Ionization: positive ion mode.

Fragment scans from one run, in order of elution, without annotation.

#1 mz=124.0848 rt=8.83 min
Mass         Rel. Int.
-------------------------
83.0575      1
84.0409      1
112.9519     2
124.0870     100

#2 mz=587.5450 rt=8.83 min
Mass         Rel. Int.
-------------------------
82.0253      9
229.9336     9
411.3602     70
412.3635     23
476.0003     10
558.0172     32
584.4819     15
585.4987     12
586.0424     24
587.5497     100

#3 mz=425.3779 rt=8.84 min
Mass         Rel. Int.
-------------------------
175.1467     21
189.1658     16
191.1833     18
204.1852     15
206.1987     15
215.1860     15
217.1967     37
408.3762     15
423.3750     15
425.3813     100

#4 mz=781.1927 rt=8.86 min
Mass         Rel. Int.
-------------------------
224.0649     17
283.0551     11
299.0641     22
301.0519     17
355.0684     22
356.0697     15
371.0941     12
372.0986     21
447.1087     12
781.1924     100

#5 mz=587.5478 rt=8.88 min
Mass         Rel. Int.
-------------------------
103.0771     5
195.0680     4
305.1829     4
450.3424     4
495.8987     4
558.0178     14
585.0716     5
585.3350     6
585.4725     4
587.5526     100

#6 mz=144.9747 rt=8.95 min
Mass         Rel. Int.
-------------------------
121.9656     100
123.9623     5
131.9615     40

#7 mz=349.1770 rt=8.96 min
Mass         Rel. Int.
-------------------------
83.0819      7
163.1570     10
184.8960     10
189.1647     5
210.1231     5
233.1686     8
306.8606     6
347.1982     6
347.2953     5
349.1803     100

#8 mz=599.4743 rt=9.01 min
Mass         Rel. Int.
-------------------------
107.0860     8
118.0765     8
236.1368     7
253.9282     7
271.2034     9
283.1455     10
373.1511     10
411.3690     100
412.3673     47
413.3766     11

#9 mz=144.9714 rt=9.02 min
Mass         Rel. Int.
-------------------------
88.0758      2
121.9663     100
123.9632     5
131.9621     34

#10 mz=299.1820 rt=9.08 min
Mass         Rel. Int.
-------------------------
80.9371      7
89.0617      9
107.0892     13
127.0367     8
137.1317     10
152.1400     9
201.1255     8
274.1444     11
281.2105     10
299.1862     100

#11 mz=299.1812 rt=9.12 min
Mass         Rel. Int.
-------------------------
118.0662     8
169.0982     8
185.8906     6
195.1462     6
211.1354     6
214.0578     8
231.0926     7
253.1815     6
297.1986     10
299.1848     100

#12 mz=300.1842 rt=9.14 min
Mass         Rel. Int.
-------------------------
89.0607      43
95.0833      41
112.0766     46
137.1329     37
147.1249     44
186.1090     85
247.1744     59
281.2363     52
298.3223     57
300.1849     100

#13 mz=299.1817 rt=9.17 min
Mass         Rel. Int.
-------------------------
87.0417      7
111.0710     10
167.9947     9
181.0769     7
184.8938     12
221.1227     8
231.0689     8
283.1824     13
297.2355     7
299.1842     100

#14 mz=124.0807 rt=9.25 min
Mass         Rel. Int.
-------------------------
83.0591      100
107.0590     100
115.9427     77

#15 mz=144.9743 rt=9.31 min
Mass         Rel. Int.
-------------------------
121.9653     100
123.9653     11
131.9608     43
133.9600     3

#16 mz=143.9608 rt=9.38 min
Mass         Rel. Int.
-------------------------
103.9539     3
121.9656     100
131.9606     20

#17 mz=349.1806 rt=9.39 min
Mass         Rel. Int.
-------------------------
114.0651     8
150.1088     5
182.9873     8
223.1025     8
235.0747     5
279.1226     6
303.1147     5
332.2110     5
347.1616     13
349.1844     100

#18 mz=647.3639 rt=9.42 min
Mass         Rel. Int.
-------------------------
101.0684     14
108.0842     8
337.8876     9
477.2372     8
480.3250     9
632.6188     8
645.3242     10
645.4503     12
645.5108     11
647.3607     100

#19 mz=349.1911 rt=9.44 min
Mass         Rel. Int.
-------------------------
173.0785     71
220.1461     84
232.1109     81
249.1135     77
291.1156     61
334.1698     97
347.1812     100

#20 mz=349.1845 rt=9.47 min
Mass         Rel. Int.
-------------------------
115.9610     6
181.0621     6
227.0612     6
236.1044     5
293.1688     5
310.2055     4
331.1771     4
333.1987     7
347.1879     14
349.1853     100

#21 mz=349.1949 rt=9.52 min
Mass         Rel. Int.
-------------------------
95.0459      17
123.0400     22
123.1155     18
182.8621     18
227.0811     18
251.0831     24
277.1199     18
318.7087     22
347.1627     100
347.2120     20

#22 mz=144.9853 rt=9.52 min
Mass         Rel. Int.
-------------------------
121.9657     100
123.9676     4
131.9607     46
133.9620     3
144.9821     31

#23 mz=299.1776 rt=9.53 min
Mass         Rel. Int.
-------------------------
84.0537      68
139.1120     79
145.0749     68
170.0871     65
172.0854     100
253.1192     62
281.2177     74
283.1667     74
283.7345     82
297.2369     77

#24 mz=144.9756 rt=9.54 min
Mass         Rel. Int.
-------------------------
121.9656     100
123.9637     3
131.9613     53
133.9598     3

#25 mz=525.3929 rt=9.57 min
Mass         Rel. Int.
-------------------------
150.0745     6
184.9110     6
190.9013     32
237.1121     7
264.0991     7
491.3241     6
505.7975     6
523.2101     8
523.2601     8
525.3915     100

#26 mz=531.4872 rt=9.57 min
Mass         Rel. Int.
-------------------------
147.0839     10
190.9039     9
214.9804     8
295.1589     13
313.9443     9
344.9124     9
350.1957     10
467.7763     8
529.1743     10
531.4865     100

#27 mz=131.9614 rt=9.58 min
Mass         Rel. Int.
-------------------------
86.0995      5
116.9712     5
121.9653     100
131.9599     49

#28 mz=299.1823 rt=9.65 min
Mass         Rel. Int.
-------------------------
132.9776     6
133.0832     6
137.0571     5
191.1276     7
243.0959     6
256.1779     6
279.1702     8
283.1787     14
297.2491     5
299.1830     100

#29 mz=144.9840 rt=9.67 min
Mass         Rel. Int.
-------------------------
121.9656     100
123.9639     6
131.9609     40
144.9821     42

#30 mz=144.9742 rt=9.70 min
Mass         Rel. Int.
-------------------------
121.9658     100
123.9622     3
131.9606     35
133.9589     4

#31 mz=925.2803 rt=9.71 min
Mass         Rel. Int.
-------------------------
225.0555     13
267.0055     14
299.0574     17
355.0698     19
371.0920     19
415.0362     14
429.0863     14
445.1256     17
922.0151     100
923.0211     24

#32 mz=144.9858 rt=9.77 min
Mass         Rel. Int.
-------------------------
121.9652     100
121.9963     2
123.9626     3
131.9614     34

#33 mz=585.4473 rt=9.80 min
Mass         Rel. Int.
-------------------------
197.0817     3
461.1803     2
475.1620     2
530.3844     2
565.4735     3
582.4453     3
583.2952     3
583.3279     3
583.4289     2
585.4493     100

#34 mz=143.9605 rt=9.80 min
Mass         Rel. Int.
-------------------------
74.9262      2
90.9364      3
98.0540      2
103.9521     4
114.9548     2
116.9703     3
121.9648     100
131.9614     55
132.9673     3

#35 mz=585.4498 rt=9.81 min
Mass         Rel. Int.
-------------------------
124.0853     1
222.9915     1
264.9284     1
355.1477     1
379.0798     1
529.3868     1
558.0242     2
565.4683     1
583.9493     1
585.4463     100

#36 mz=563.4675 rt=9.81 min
Mass         Rel. Int.
-------------------------
153.0589     28
191.1082     9
209.1169     63
237.1118     100
238.1263     10
282.2833     15
293.1745     22
295.1693     8
507.4004     18
563.4652     28

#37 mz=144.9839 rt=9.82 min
Mass         Rel. Int.
-------------------------
121.9654     100
123.9642     6
131.9619     43
133.9586     3
144.9820     49

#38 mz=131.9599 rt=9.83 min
Mass         Rel. Int.
-------------------------
86.0954      5
110.9112     6
121.9658     100
131.9616     15

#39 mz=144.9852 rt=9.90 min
Mass         Rel. Int.
-------------------------
121.9653     100
123.9621     6
131.9619     33
144.9828     27

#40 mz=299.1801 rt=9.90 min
Mass         Rel. Int.
-------------------------
121.9883     6
143.0637     7
149.0148     8
164.1504     6
165.1398     6
253.1747     13
254.1799     7
276.0590     6
279.2306     9
299.1803     100

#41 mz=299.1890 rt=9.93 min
Mass         Rel. Int.
-------------------------
85.0823      65
101.0743     77
111.1149     58
118.9689     49
139.0725     44
204.1159     93
221.1246     58
256.2561     51
258.9550     67
297.2390     100

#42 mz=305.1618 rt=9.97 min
Mass         Rel. Int.
-------------------------
80.9456      37
99.0463      31
167.9814     31
175.0856     30
190.9131     29
217.1599     39
234.8876     100
238.0903     50
286.1408     36
287.1882     51

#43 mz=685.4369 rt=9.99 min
Mass         Rel. Int.
-------------------------
151.0702     7
173.0754     8
195.1025     8
411.1700     8
517.1492     9
539.2698     10
619.4061     8
683.4330     10
683.5840     8
685.4446     100

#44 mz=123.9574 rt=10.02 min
Mass         Rel. Int.
-------------------------
78.0322      47
83.0558      100
108.0613     46

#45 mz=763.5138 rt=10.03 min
Mass         Rel. Int.
-------------------------
101.0695     100
102.0731     9
195.8077     12
365.7474     10
533.4700     11
595.9486     9
663.4738     11
743.2753     10
761.7451     9
763.5194     9

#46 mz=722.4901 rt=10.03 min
Mass         Rel. Int.
-------------------------
439.2077     4
495.2707     9
607.3970     4
608.4025     4
663.4528     12
664.4652     11
685.4360     100
686.4351     27
687.4567     6
720.7413     4

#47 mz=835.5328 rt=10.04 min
Mass         Rel. Int.
-------------------------
80.9498      9
106.9678     7
173.0796     100
174.0797     10
292.9309     8
367.2261     8
371.2413     8
686.4164     7
793.4100     12
831.5785     8

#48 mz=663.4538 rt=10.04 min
Mass         Rel. Int.
-------------------------
327.0763     17
383.1403     16
439.2003     44
495.2639     76
496.2708     24
551.3311     29
552.3291     25
607.3933     35
608.3991     16
663.4565     100

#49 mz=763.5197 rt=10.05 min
Mass         Rel. Int.
-------------------------
101.0698     100
102.0748     11
182.1283     8
186.9965     8
514.0099     8
578.0146     9
646.2236     8
670.4510     10
761.5350     10
763.5102     10

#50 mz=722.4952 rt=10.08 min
Mass         Rel. Int.
-------------------------
439.2040     8
495.2726     8
496.2683     4
551.3297     6
552.3400     4
607.3959     5
663.4526     13
664.4629     9
685.4362     100
686.4401     33

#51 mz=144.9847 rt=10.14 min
Mass         Rel. Int.
-------------------------
121.9654     100
123.9686     3
131.9619     37
133.9596     2
144.9821     47

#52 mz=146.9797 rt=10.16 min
Mass         Rel. Int.
-------------------------
105.9528     5
116.9396     3
118.9594     3
121.9715     8
123.9635     100
124.9664     3
125.9711     4
128.9691     4
133.9597     62
146.9802     36

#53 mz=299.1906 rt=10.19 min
Mass         Rel. Int.
-------------------------
165.0658     38
181.0453     35
181.9836     31
220.1066     35
231.0497     35
257.2088     52
265.2152     44
266.0241     38
283.1747     100
297.2007     52

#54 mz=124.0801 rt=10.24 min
Mass         Rel. Int.
-------------------------
82.0647      77
83.0613      100
107.0600     60
112.9528     57
115.9649     53
116.9673     70

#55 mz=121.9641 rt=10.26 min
Mass         Rel. Int.
-------------------------
103.9532     5
121.9653     100

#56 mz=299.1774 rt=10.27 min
Mass         Rel. Int.
-------------------------
82.9450      46
84.0061      58
131.0892     49
211.0932     58
225.0491     49
228.0873     60
231.0112     56
242.2819     60
254.1845     100
256.9217     67

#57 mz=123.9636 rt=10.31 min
Mass         Rel. Int.
-------------------------
83.0599      44
84.0536      22
88.0355      22
115.9677     22
123.9626     100

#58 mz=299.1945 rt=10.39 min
Mass         Rel. Int.
-------------------------
109.1076     100
167.9960     61
213.0063     55
236.9153     92
258.1960     45
260.9427     58
283.1793     50
297.1708     87

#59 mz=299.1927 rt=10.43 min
Mass         Rel. Int.
-------------------------
80.9471      50
89.0503      48
149.0989     59
190.9843     43
215.1106     43
217.9608     46
253.1890     100
274.8714     43
297.0835     37
297.1729     41

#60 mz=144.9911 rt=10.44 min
Mass         Rel. Int.
-------------------------
121.9648     100
123.9654     6
131.9612     45

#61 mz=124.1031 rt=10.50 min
Mass         Rel. Int.
-------------------------
80.0492      43
83.0595      100
84.0427      43
96.8960      36
106.0646     33
121.9631     40
